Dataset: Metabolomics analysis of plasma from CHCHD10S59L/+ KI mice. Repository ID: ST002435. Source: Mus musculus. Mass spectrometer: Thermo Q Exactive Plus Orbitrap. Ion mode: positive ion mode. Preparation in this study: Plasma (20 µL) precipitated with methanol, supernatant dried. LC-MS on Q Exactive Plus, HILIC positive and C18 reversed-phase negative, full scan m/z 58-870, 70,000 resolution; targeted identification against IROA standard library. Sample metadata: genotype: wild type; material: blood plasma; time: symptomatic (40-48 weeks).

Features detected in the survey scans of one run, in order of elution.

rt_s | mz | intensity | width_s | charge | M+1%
380 | 186.161 | 4.1e5 | 2 | - | -
381 | 136.112 | 6.5e5 | 9 | 1 | 12
381 | 74.061 | 5.8e5 | 7 | - | -
381 | 130.160 | 3.2e5 | 34 | - | -
381 | 222.149 | 3.1e5 | 3 | - | -
382 | 196.145 | 8.4e5 | 2 | 1 | 12
382 | 237.197 | 5.1e5 | 2 | 1 | 15
382 | 102.128 | 3.1e5 | 18 | - | -
382 | 432.323 | 3.1e5 | 2 | 1 | 28
382 | 181.109 | 2.3e6 | 2 | 1 | 8
382 | 282.230 | 1.6e6 | 2 | 1 | 12
382 | 158.118 | 7.6e5 | 3 | 1 | 9
382 | 124.087 | 4.7e5 | 36 | - | -
382 | 479.303 | 4.1e5 | 2 | 1 | 34
382 | 158.154 | 3.8e5 | 20 | 1 | 12
382 | 197.069 | 3.7e5 | 3 | - | -
382 | 113.072 | 6.3e5 | 2 | 1 | 8
382 | 266.139 | 3.4e5 | 4 | - | -
382 | 152.107 | 3.2e5 | 2 | - | -
383 | 102.092 | 1.7e6 | 2 | 1 | 5
383 | 104.108 | 1.0e6 | 1 | - | -
383 | 170.118 | 8.9e5 | 1 | - | -
383 | 347.232 | 6.5e5 | 1 | - | -
383 | 210.110 | 4.6e5 | 1 | - | -
383 | 214.144 | 3.3e5 | 2 | - | -
383 | 283.112 | 4.2e5 | 2 | - | -
383 | 129.103 | 3.9e5 | 2 | - | -
383 | 130.123 | 3.4e5 | 2 | - | -
383 | 201.160 | 3.0e5 | 3 | - | -
383 | 223.142 | 1.5e6 | 3 | 1 | 13
383 | 140.071 | 4.5e5 | 4 | 1 | 14
383 | 319.151 | 6.0e5 | 4 | 1 | 15
384 | 172.170 | 3.4e5 | 3 | - | -
384 | 173.079 | 4.6e5 | 21 | 1 | 7
384 | 211.069 | 5.9e5 | 3 | - | -
384 | 61.041 | 7.8e5 | 12 | - | -
384 | 176.129 | 6.5e5 | 2 | - | -
385 | 86.061 | 5.9e5 | 13 | - | -
385 | 237.158 | 7.4e5 | 5 | 1 | 12
385 | 59.061 | 4.0e5 | 16 | - | -
